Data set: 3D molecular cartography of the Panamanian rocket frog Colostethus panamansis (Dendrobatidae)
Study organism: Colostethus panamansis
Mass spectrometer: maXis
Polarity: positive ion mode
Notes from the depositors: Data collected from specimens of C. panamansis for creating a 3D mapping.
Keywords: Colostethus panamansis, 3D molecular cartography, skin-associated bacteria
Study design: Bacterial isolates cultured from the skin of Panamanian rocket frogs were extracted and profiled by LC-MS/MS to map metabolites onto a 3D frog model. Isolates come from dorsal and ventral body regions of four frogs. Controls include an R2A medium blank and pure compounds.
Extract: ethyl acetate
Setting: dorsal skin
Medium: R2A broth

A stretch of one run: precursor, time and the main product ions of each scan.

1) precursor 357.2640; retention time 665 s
(357.260,100), (105.035,22), (163.075,15), (149.061,11), (119.052,6), (121.066,5), (137.093,4), (310.134,4), (109.098,3), (124.954,3), (107.090,3), (239.997,3), (271.246,3), (133.070,3), (152.967,3), (273.082,3), (267.156,3), (189.048,3), (208.136,3), (147.115,3), (187.096,3), (206.979,3), (321.228,3), (173.008,3), (212.198,3), (267.041,3)

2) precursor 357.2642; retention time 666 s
(357.260,100), (163.074,16), (149.058,6), (105.034,6), (101.047,5), (176.970,4), (113.058,3), (143.098,2), (279.168,2), (284.026,2), (314.118,2), (109.100,2), (119.056,2), (162.967,2), (165.086,2), (150.061,2), (173.966,2), (125.059,2), (187.025,2), (259.050,2), (227.806,2), (142.076,2), (151.114,2), (141.058,2), (245.229,2)

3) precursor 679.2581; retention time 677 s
(365.136,100), (337.105,27), (366.140,19), (338.110,5), (367.142,4), (243.099,3)

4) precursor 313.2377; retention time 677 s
(313.238,100), (149.058,17), (150.059,5), (275.199,3), (268.164,3), (270.155,3), (189.105,3), (140.117,3), (105.077,2), (211.121,2), (276.894,2), (105.031,2)

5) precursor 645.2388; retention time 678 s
(645.231,100), (425.121,30), (277.105,26), (523.195,12), (365.136,8), (426.124,6), (278.108,5), (524.204,3), (174.978,2), (192.980,2), (163.065,2), (149.060,1), (262.118,1), (243.101,1), (523.145,1), (643.435,1), (105.032,1), (427.094,1), (275.068,1), (319.191,1), (412.263,1), (279.113,1), (366.144,1)

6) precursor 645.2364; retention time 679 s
(645.229,100), (365.138,47), (277.103,33), (425.118,30), (426.119,10), (523.194,9), (174.969,8), (149.066,6), (278.123,6), (337.102,5), (176.992,5), (278.091,4), (163.078,4), (123.046,4), (642.232,4), (232.998,4), (181.102,3), (395.253,3), (133.087,3), (341.113,3), (142.984,3), (420.270,3), (121.149,3), (207.185,3), (197.080,3), (279.101,3), (169.106,3), (587.297,3), (209.073,3), (165.083,3), (196.112,3), (176.969,3), (229.108,3), (562.417,3), (178.114,3), (247.919,3)

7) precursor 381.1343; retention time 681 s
(381.131,100), (291.171,23), (234.110,12), (180.101,10), (292.176,9), (293.181,8), (164.109,8), (225.163,7), (157.135,7), (105.033,6), (208.130,6), (250.192,6), (325.187,6), (191.152,5), (195.098,5), (337.247,5), (201.046,5), (247.241,5), (363.048,5), (208.097,5), (336.221,5), (267.168,4), (206.113,4), (261.121,4), (271.293,4), (183.124,4), (237.109,4), (279.173,4), (280.173,4), (178.090,4)

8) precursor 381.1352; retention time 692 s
(291.169,100), (336.227,81), (234.113,56), (292.168,33), (112.075,32), (126.091,25), (180.099,25), (315.196,23), (280.176,23), (95.085,20), (320.157,20), (123.085,18), (361.226,18), (205.117,17), (337.244,16), (379.275,16), (207.122,16), (327.078,16), (286.905,16), (324.102,15), (127.108,15), (236.112,15), (208.137,14), (279.165,14), (178.088,14), (287.001,14)

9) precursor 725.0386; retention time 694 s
(173.154,100), (115.112,46), (175.130,34), (231.194,29), (337.113,23), (722.495,20), (725.039,19), (214.155,19), (723.353,19), (117.093,18), (365.144,17), (721.492,16), (243.182,15), (347.280,15), (291.219,14), (234.175,13), (722.575,13), (487.325,12), (229.067,12), (233.179,12), (670.518,12), (353.159,12), (333.178,12), (723.045,12), (237.104,11), (383.213,11), (362.282,10), (723.490,10), (140.075,10), (145.067,10), (542.494,9), (237.187,9), (174.165,9), (267.123,9), (289.235,9), (338.116,9)

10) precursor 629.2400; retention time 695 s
(629.236,100), (261.110,29), (409.125,26), (507.199,13), (410.130,8), (262.112,5), (287.088,4), (189.021,4), (508.207,4), (105.032,3), (163.077,3), (223.063,3), (385.160,2), (337.100,2), (285.015,2), (315.136,1), (355.071,1), (627.331,1), (237.112,1), (365.134,1), (193.081,1), (571.499,1), (365.188,1), (627.310,1), (445.368,1), (334.237,1), (409.189,1), (171.003,1), (106.035,1), (259.127,1), (311.041,1), (627.453,1), (627.487,1), (243.089,1)

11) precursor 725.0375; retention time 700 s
(173.154,100), (115.113,56), (233.170,41), (117.092,31), (723.515,31), (337.100,30), (231.195,25), (133.074,23), (465.333,23), (101.099,22), (347.285,22), (177.117,21), (725.044,21), (429.299,21), (723.433,20), (99.080,20), (429.273,19), (227.121,19), (595.190,19), (185.130,18), (290.241,17), (427.304,17), (723.128,17), (301.222,17), (189.177,16), (272.198,16), (381.185,16), (433.206,16), (122.062,16), (400.208,16), (305.229,15), (407.295,15), (427.340,15), (185.087,15)

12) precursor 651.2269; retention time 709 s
(337.106,100), (338.107,16), (649.443,16), (581.237,10), (637.314,5), (365.135,3)

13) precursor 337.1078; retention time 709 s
(337.105,100), (290.219,12), (151.097,11), (97.066,10), (105.038,10), (235.157,10), (175.044,10), (296.330,8), (247.006,8), (178.095,7), (161.057,7), (163.075,7), (121.104,7), (111.010,7), (205.193,7), (95.090,6), (259.206,6), (110.057,6), (158.111,6), (251.127,6), (282.141,6), (317.132,6), (224.135,5), (137.058,5), (281.101,5), (210.988,5), (245.022,5), (123.113,5), (210.079,5), (150.106,5), (229.001,5)

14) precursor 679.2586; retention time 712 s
(365.138,100), (337.106,65), (677.479,26), (366.142,24), (338.103,7), (677.427,6), (367.161,5), (321.244,5), (323.144,5), (338.134,5), (303.237,4), (511.242,4), (339.108,4), (362.237,4), (662.599,4), (551.334,4), (367.136,4), (267.122,4), (364.227,4), (675.450,4), (358.066,4), (361.229,3), (361.272,3), (366.325,3), (435.318,3), (608.399,3), (134.092,3), (151.093,3), (97.060,3), (378.114,3), (387.200,3), (588.248,3), (411.351,3), (341.158,3), (437.322,3), (560.314,3)

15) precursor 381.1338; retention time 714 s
(381.132,100), (336.226,70), (291.166,26), (234.112,12), (178.086,12), (112.073,12), (232.073,11), (225.162,10), (206.117,9), (236.125,9), (250.088,8), (337.231,7), (180.111,7), (235.120,7), (106.041,7), (256.148,7), (263.137,6), (307.153,6), (129.099,6), (177.098,6), (279.173,5), (352.257,5), (227.141,5), (321.220,5), (292.133,5), (168.106,5), (179.075,5), (194.094,5), (150.059,4), (178.123,4), (176.042,4), (292.178,4), (100.108,4), (243.163,4), (193.076,4), (323.154,4)

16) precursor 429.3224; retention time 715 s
(429.318,100), (298.170,12), (387.195,12), (427.297,10), (427.253,8), (123.118,7), (301.146,7), (138.136,6), (235.171,6), (121.096,6), (211.145,5), (317.139,5), (151.151,5), (319.987,5), (382.244,5), (212.129,5), (97.060,5), (250.987,5), (147.116,5), (179.100,5), (229.053,5), (224.102,5), (155.079,5), (210.086,5), (371.235,5), (426.345,5), (124.047,5), (305.095,5), (137.139,5), (354.268,5), (191.066,4), (383.219,4), (305.223,4), (135.113,4), (266.200,4), (223.143,4)

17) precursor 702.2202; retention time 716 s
(355.070,100), (299.061,81), (359.027,75), (223.063,48), (356.071,42), (357.074,36), (225.044,33), (371.103,32), (360.028,30), (285.010,29), (373.086,25), (429.087,23), (281.055,20), (300.057,18), (430.087,18), (263.250,17), (297.083,17), (262.252,16), (374.086,13), (372.103,13), (341.019,11), (343.016,11), (286.012,11), (303.023,11), (121.105,10), (361.025,10), (287.010,10), (337.104,10), (268.976,9), (167.056,9), (700.475,9), (389.293,9), (358.342,9), (229.049,8), (239.127,8), (227.199,8)

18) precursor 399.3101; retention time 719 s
(399.308,100), (291.167,11), (336.234,6), (237.112,5), (151.193,4), (133.095,3), (147.117,3), (111.083,3), (149.131,3), (283.153,3), (243.076,3), (353.119,3), (292.185,3), (325.112,3), (372.192,3), (191.171,3), (206.082,3), (380.189,3), (127.114,3), (291.124,3), (337.102,2), (234.167,2), (341.125,2), (122.060,2), (181.092,2), (153.055,2), (207.120,2)

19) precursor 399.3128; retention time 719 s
(336.230,100), (355.210,41), (194.073,36), (113.060,33), (140.111,32), (184.067,31), (112.015,29), (101.063,28), (341.124,28), (209.090,28), (352.209,27), (343.169,27), (352.165,27), (291.178,26), (233.158,25), (363.301,25), (109.099,22), (198.099,22), (154.967,22), (111.080,21), (162.993,21), (225.112,21), (280.226,21), (265.110,20), (245.171,20), (272.953,20), (201.134,20), (238.115,20), (275.198,20), (177.158,20), (193.085,19)

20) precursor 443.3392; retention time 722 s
(443.334,100), (441.257,11), (335.168,7), (441.293,6), (131.010,5), (108.090,5), (441.353,5), (187.113,5), (291.178,5), (279.117,5), (423.374,5), (199.132,5), (192.081,5), (263.199,5), (123.043,4), (125.098,4), (153.126,4), (403.271,4), (293.182,4), (137.054,4), (237.020,4), (143.070,4), (385.284,4), (228.134,4), (219.105,3), (171.139,3), (282.274,3)

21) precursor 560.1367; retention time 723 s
(560.130,100), (225.058,32), (227.039,32), (300.059,28), (224.061,27), (358.066,24), (301.065,22), (226.046,20), (228.038,19), (287.004,18), (223.062,18), (288.006,17), (357.073,13), (355.070,11), (302.059,11), (286.008,10), (303.053,10), (270.995,10), (269.002,10), (285.036,9), (289.002,9), (557.360,9), (229.032,9), (373.107,9), (517.299,9), (154.060,8), (266.994,8), (261.131,8), (374.095,8), (558.425,8), (267.117,7), (359.243,7), (304.049,7), (299.061,7), (356.076,7), (359.066,7)

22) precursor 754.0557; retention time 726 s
(173.153,100), (231.194,51), (751.521,30), (751.479,30), (117.091,26), (175.133,21), (115.111,21), (233.173,21), (214.156,19), (185.131,18), (752.524,18), (116.117,15), (733.493,13), (754.056,13), (429.283,12), (750.486,11), (750.562,11), (752.472,10), (343.219,9), (751.598,9), (349.248,9), (337.106,8), (427.301,8), (347.275,8), (387.278,8), (241.208,8), (229.046,8), (249.198,8), (330.742,7), (473.356,7), (157.129,7), (692.469,7), (327.760,7), (389.253,7), (746.033,7), (307.249,7)

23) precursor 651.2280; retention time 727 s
(337.104,100), (338.108,17), (649.397,12), (589.365,5), (365.132,4), (181.086,3), (339.123,3), (397.181,3)

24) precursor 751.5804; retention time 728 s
(173.152,100), (115.111,53), (233.174,36), (749.481,31), (231.197,30), (117.092,26), (175.133,22), (751.588,18), (214.157,16), (289.242,15), (749.259,15), (234.178,14), (559.389,13), (185.137,13), (133.085,12), (247.122,12), (175.169,11), (157.121,11), (365.130,11), (311.215,11), (174.157,10), (366.295,10), (659.467,10), (298.739,9), (689.474,9), (340.991,9), (429.287,9), (749.415,9), (293.226,8), (291.219,8), (359.257,8), (229.050,8), (349.258,8), (371.245,8), (481.259,8), (521.375,8)

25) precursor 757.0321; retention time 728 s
(757.024,100), (173.155,43), (231.195,15), (371.239,9), (754.557,9), (337.109,9), (272.205,8), (370.273,8), (365.131,8), (185.134,8), (545.360,7), (487.316,7), (115.115,6), (307.255,6), (717.522,6), (387.267,5), (229.051,5), (233.168,5), (755.391,5), (378.246,5), (263.162,5), (303.047,5), (331.246,5), (369.259,5), (569.273,5), (347.282,5), (697.585,5), (754.062,5), (133.102,5), (372.233,5), (680.465,5), (754.454,5), (203.175,4), (441.380,4)

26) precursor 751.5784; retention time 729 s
(173.153,100), (231.194,35), (117.091,29), (115.112,28), (233.174,26), (175.131,24), (749.468,21), (749.260,19), (185.139,15), (289.236,11), (749.548,11), (174.151,9), (347.276,8), (445.315,8), (302.227,7), (191.171,7), (214.164,6), (272.194,6), (482.377,6), (463.367,6), (430.295,6), (748.559,6), (429.290,6), (369.261,6), (115.076,6), (156.143,6), (751.583,6), (159.138,5), (321.282,5), (229.052,5), (337.088,5), (365.126,5), (239.096,5), (670.504,5), (243.179,5), (407.307,5)

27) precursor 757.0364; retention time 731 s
(757.029,100), (173.156,37), (231.192,25), (214.156,14), (115.112,11), (371.241,10), (232.204,9), (117.090,9), (289.239,8), (755.045,8), (429.297,8), (503.360,7), (243.179,7), (754.567,6), (174.155,6), (99.079,5), (197.118,5), (754.512,4), (313.200,4), (311.220,4), (118.095,4), (332.268,4), (659.463,4), (159.107,4), (186.137,4), (185.133,4), (193.120,4), (754.441,4), (543.387,4), (179.106,4), (737.495,4), (255.183,3), (441.258,3), (283.150,3), (283.111,3)

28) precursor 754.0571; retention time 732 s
(173.152,100), (231.194,47), (233.176,30), (115.113,29), (751.492,22), (117.090,20), (185.134,14), (214.155,13), (289.236,12), (232.195,12), (175.134,12), (751.571,12), (174.158,11), (752.473,10), (754.057,8), (347.283,8), (429.287,8), (291.214,7), (307.240,7), (159.138,7), (99.085,7), (116.112,6), (301.722,6), (487.324,6), (387.273,5), (118.097,5), (369.261,5), (752.047,4), (123.045,4), (691.461,4), (752.400,4)

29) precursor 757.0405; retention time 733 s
(757.047,100), (173.154,83), (214.156,31), (754.547,21), (429.274,21), (174.151,21), (115.114,18), (185.131,17), (231.203,16), (430.273,16), (233.186,16), (371.225,14), (135.110,13), (117.092,12), (189.151,12), (754.493,12), (427.314,12), (289.249,11), (237.104,11), (255.127,10), (154.152,10), (754.061,10), (321.187,9), (349.141,9), (109.087,9), (487.314,9), (700.593,9), (149.084,9)

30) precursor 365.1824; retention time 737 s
(237.106,100), (98.055,49), (243.101,49), (228.219,47), (238.148,45), (195.048,43), (305.204,43), (119.084,42), (121.060,41), (348.178,39), (125.054,39), (345.134,37), (156.137,36), (223.055,34), (162.117,34), (279.111,34), (363.281,33), (135.116,32), (225.049,32), (243.078,32), (247.088,32), (265.130,32), (337.204,32), (144.872,30), (152.027,29)

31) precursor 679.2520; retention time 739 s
(365.136,100), (337.105,47), (366.141,23), (643.425,17), (677.399,15), (338.110,10), (644.429,7), (607.390,7), (221.081,7), (617.411,6), (367.142,6), (677.465,6), (243.095,5), (237.104,5), (495.271,5), (365.195,4), (496.272,4), (264.273,4), (663.452,4), (437.333,4), (247.108,4), (461.189,4), (676.270,4), (163.148,4), (261.178,3), (238.115,3), (317.167,3), (351.206,3), (423.180,3), (613.323,3), (187.108,3), (521.367,3), (564.447,3), (518.131,3), (253.992,3), (285.146,3)

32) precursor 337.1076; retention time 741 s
(337.105,100), (293.187,15), (335.340,12), (335.178,10), (291.205,9), (294.170,9), (231.132,9), (221.124,8), (202.163,7), (265.087,7), (276.129,7), (247.025,7), (244.152,7), (112.080,7), (236.114,7), (171.118,6), (234.108,6), (292.152,6), (277.139,6), (124.074,6), (283.132,6), (335.279,6), (277.170,6), (235.130,6), (181.081,5), (263.211,5), (317.212,5), (198.087,5), (188.196,5), (281.142,5)

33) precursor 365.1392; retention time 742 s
(365.135,100), (237.112,10), (363.181,7), (105.034,7), (153.124,7), (277.146,6), (95.085,6), (305.135,6), (363.023,5), (207.174,4), (111.044,4), (179.121,4), (254.164,4), (111.082,4), (321.170,4), (259.248,4), (243.099,4), (304.220,4), (322.217,4), (349.091,4), (308.018,3), (149.131,3), (236.123,3), (223.097,3), (307.156,3), (266.096,3), (226.209,3), (291.176,3), (213.101,3), (305.188,3), (308.331,3)

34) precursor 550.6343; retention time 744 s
(550.630,100), (548.857,11), (548.350,10), (193.013,7), (298.344,5), (113.138,3), (136.102,3), (547.446,2), (113.060,2), (305.130,2), (283.030,2), (515.354,2), (506.242,2), (223.055,2), (431.349,2), (322.178,2), (469.393,2), (311.094,2), (455.236,2), (547.375,2), (167.065,2), (477.270,2), (368.289,2), (296.257,2), (333.263,2), (436.262,2), (235.120,2), (355.067,2), (355.126,2), (501.395,2), (547.314,2), (232.115,2), (319.197,2), (234.014,2), (548.304,2), (321.263,2)

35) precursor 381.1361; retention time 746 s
(381.131,100), (336.227,33), (291.166,26), (234.108,19), (337.233,17), (195.097,14), (292.174,12), (178.087,12), (209.082,11), (263.171,10), (206.123,10), (157.131,9), (193.060,8), (323.150,8), (271.256,8), (194.086,8), (126.085,8), (251.086,8), (308.193,8), (177.122,7), (256.100,7), (325.231,7), (236.236,7), (175.032,6), (180.105,6), (159.114,6), (282.320,6), (338.324,6), (163.082,6), (308.226,6), (325.174,6), (208.131,6), (209.164,6), (309.095,6), (379.273,6), (178.122,6)

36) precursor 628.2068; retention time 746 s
(355.070,100), (223.063,60), (299.061,53), (285.009,41), (225.043,38), (359.029,35), (356.070,32), (357.067,17), (371.103,16), (300.063,15), (266.999,13), (167.057,11), (303.019,10), (281.051,10), (301.058,10), (373.091,9), (286.012,9), (341.015,9), (361.027,8), (224.065,8), (372.100,7), (430.088,6), (226.048,6), (429.087,6), (360.028,6), (287.007,5), (374.083,5), (431.085,5), (268.983,4), (297.080,4), (227.017,4), (625.398,3), (269.977,3)

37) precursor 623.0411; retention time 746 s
(540.008,100), (623.036,75), (477.991,69), (455.994,40), (475.992,40), (331.953,23), (558.016,22), (393.967,20), (413.982,14), (541.016,13), (457.979,13), (123.998,10), (333.951,10), (540.975,10), (415.960,9), (411.986,9), (620.457,9), (245.933,9), (478.996,8), (352.952,8), (351.963,8), (395.970,8), (281.070,7), (343.215,7), (125.993,7), (519.984,7), (268.986,7), (354.944,7), (365.136,7), (212.914,6), (311.949,6), (265.942,6), (310.931,6), (355.068,6), (520.015,6), (133.084,6)

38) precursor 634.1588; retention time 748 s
(634.152,100), (357.071,38), (358.067,24), (299.059,22), (301.064,20), (356.072,20), (287.011,19), (355.073,19), (361.022,17), (225.065,17), (224.066,15), (226.059,14), (225.042,14), (302.058,13), (288.001,12), (223.064,12), (227.039,12), (286.012,12), (432.086,11), (300.069,11), (359.068,10), (303.058,10), (303.017,9), (362.019,9), (285.007,9), (167.057,9), (305.019,8), (228.044,8), (337.103,8), (431.091,7), (289.002,7), (373.106,6), (360.068,6), (283.050,6), (284.045,6), (295.152,5)

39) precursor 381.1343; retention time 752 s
(336.229,100), (234.111,76), (291.165,73), (225.161,39), (273.164,22), (178.084,21), (180.096,21), (123.040,20), (191.071,19), (205.128,19), (206.118,19), (279.168,18), (149.055,16), (166.084,16), (178.110,14), (280.171,14), (235.105,14), (126.087,13), (227.176,13), (112.094,13), (337.204,13), (295.193,13), (337.228,13), (263.135,12), (131.005,12), (235.147,12), (112.075,12), (200.143,12), (121.060,12), (133.030,12), (137.063,11), (109.103,10), (136.072,10), (223.062,10), (150.054,10), (183.063,9)

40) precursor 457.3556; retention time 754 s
(269.145,100), (296.120,90), (123.077,88), (123.044,86), (163.081,82), (251.118,81), (455.247,78), (179.113,72), (179.071,70), (416.959,70), (403.287,69), (208.101,68), (237.111,67), (385.182,63), (181.117,62), (209.147,62), (429.286,62), (239.198,59), (389.232,58), (323.140,56), (338.020,55), (151.149,54), (181.088,54), (323.031,54), (335.153,54), (205.043,54), (399.281,54)
